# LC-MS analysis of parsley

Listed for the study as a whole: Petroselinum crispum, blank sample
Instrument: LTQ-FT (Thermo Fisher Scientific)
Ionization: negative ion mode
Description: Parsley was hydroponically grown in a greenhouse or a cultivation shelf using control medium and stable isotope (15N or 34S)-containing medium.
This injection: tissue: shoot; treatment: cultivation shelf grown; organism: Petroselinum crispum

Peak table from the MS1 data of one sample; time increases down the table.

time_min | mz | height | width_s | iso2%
45.59 | 611.609 | 2.2e4 | 65 | -
45.63 | 964.837 | 9.3e4 | 65 | -
45.63 | 562.076 | 8.1e4 | 68 | -
45.63 | 967.432 | 7.2e4 | 68 | -
45.63 | 561.199 | 6.2e4 | 70 | -
45.63 | 518.466 | 4.5e4 | 65 | -
45.63 | 552.779 | 4.4e4 | 22 | -
45.63 | 610.137 | 3.2e4 | 31 | -
45.63 | 481.781 | 2.7e4 | 57 | -
45.63 | 1073.374 | 2.4e4 | 12 | -
45.63 | 368.523 | 2.2e4 | 22 | -
45.68 | 909.258 | 5.6e4 | 13 | -
45.68 | 1341.359 | 5.2e4 | 15 | -
45.68 | 905.273 | 4.0e4 | 13 | -
45.68 | 951.280 | 3.6e4 | 11 | -
45.68 | 415.161 | 3.2e4 | 15 | -
45.68 | 1053.300 | 3.0e4 | 11 | -
45.68 | 757.293 | 2.8e4 | 11 | -
45.68 | 749.430 | 2.2e4 | 48 | -
45.71 | 769.256 | 8.6e4 | 15 | -
45.71 | 341.124 | 8.2e4 | 15 | -
45.71 | 843.294 | 7.4e4 | 13 | -
45.71 | 614.187 | 5.3e4 | 33 | -
45.71 | 1037.353 | 4.3e4 | 24 | -
45.71 | 1381.874 | 3.6e4 | 17 | -
45.71 | 502.517 | 2.8e4 | 17 | -
45.71 | 921.275 | 2.7e4 | 24 | -
45.71 | 566.149 | 2.2e4 | 22 | -
45.74 | 563.129 | 3.7e4 | 30 | -
45.74 | 487.182 | 3.6e4 | 17 | -
45.74 | 1051.333 | 3.6e4 | 17 | -
45.74 | 789.659 | 3.2e4 | 15 | -
45.74 | 999.242 | 2.3e4 | 17 | -
45.77 | 1053.349 | 7.7e4 | 12 | 19
45.77 | 427.125 | 7.2e4 | 20 | -
45.77 | 831.294 | 5.1e4 | 12 | -
45.77 | 609.218 | 3.6e4 | 17 | -
45.77 | 695.349 | 3.1e4 | 17 | -
45.77 | 709.273 | 2.2e4 | 16 | -
45.80 | 983.344 | 4.1e4 | 17 | -
45.80 | 1173.367 | 3.9e4 | 20 | -
45.80 | 1257.430 | 3.4e4 | 21 | -
45.84 | 1161.332 | 9.9e4 | 15 | 25
45.84 | 611.198 | 3.8e4 | 15 | -
45.84 | 971.342 | 3.7e4 | 17 | -
45.84 | 690.949 | 3.2e4 | 30 | -
45.84 | 1025.316 | 3.1e4 | 11 | -
45.84 | 513.256 | 2.6e4 | 13 | -
45.84 | 1219.396 | 2.3e4 | 11 | -
45.84 | 827.205 | 2.2e4 | 11 | -
45.88 | 798.212 | 2.2e4 | 11 | -
45.92 | 769.387 | 6.1e4 | 24 | -
45.92 | 499.219 | 4.5e4 | 15 | -
45.92 | 897.268 | 4.4e4 | 13 | -
45.92 | 901.206 | 3.8e4 | 13 | -
45.92 | 851.225 | 2.3e4 | 15 | -
45.92 | 1258.433 | 2.3e4 | 19 | -
45.95 | 1033.284 | 1.1e5 | 15 | 23
45.95 | 899.284 | 7.0e4 | 18 | 13
45.95 | 803.262 | 3.1e4 | 16 | -
45.95 | 939.279 | 2.2e4 | 18 | -
45.98 | 860.220 | 5.3e4 | 13 | -
45.98 | 781.183 | 4.2e4 | 24 | -
45.98 | 367.103 | 2.8e4 | 22 | -
45.98 | 1142.298 | 2.4e4 | 11 | -
46.02 | 881.236 | 8.5e4 | 13 | -
46.02 | 591.266 | 7.7e4 | 15 | -
46.02 | 767.371 | 6.1e4 | 23 | -
46.02 | 593.209 | 2.5e4 | 18 | -
46.02 | 1157.804 | 2.4e4 | 16 | -
46.06 | 543.172 | 9.1e4 | 15 | -
46.06 | 1021.285 | 8.7e4 | 15 | 16
46.06 | 691.261 | 6.3e4 | 15 | -
46.06 | 511.240 | 2.8e4 | 18 | -
46.10 | 1005.253 | 2.9e4 | 18 | -
46.10 | 1137.334 | 2.7e4 | 12 | -
46.10 | 1287.439 | 2.5e4 | 16 | -
46.10 | 728.176 | 2.2e4 | 14 | -
46.13 | 839.263 | 2.3e4 | 14 | -
46.18 | 1095.322 | 5.1e4 | 14 | 16
46.22 | 697.365 | 5.3e4 | 22 | -
46.22 | 605.188 | 3.6e4 | 15 | -
46.22 | 609.135 | 2.3e4 | 15 | -
46.22 | 739.245 | 2.3e4 | 16 | -
46.26 | 933.268 | 6.7e4 | 26 | -
46.26 | 371.135 | 2.7e4 | 15 | -
46.26 | 325.129 | 2.2e4 | 20 | -
46.29 | 455.213 | 5.6e4 | 15 | -
46.29 | 695.349 | 4.2e4 | 15 | -
46.29 | 453.198 | 2.4e4 | 13 | -
46.29 | 931.216 | 2.1e4 | 12 | -
46.32 | 901.206 | 4.9e4 | 17 | -
46.32 | 979.311 | 2.6e4 | 12 | -
46.32 | 1053.348 | 2.3e4 | 15 | -
46.32 | 649.140 | 2.1e4 | 20 | -
46.35 | 325.039 | 5.9e4 | 20 | -
46.35 | 417.177 | 5.3e4 | 20 | -
46.35 | 811.194 | 4.1e4 | 12 | -
46.35 | 695.146 | 4.1e4 | 10 | -
46.35 | 621.146 | 2.9e4 | 10 | -
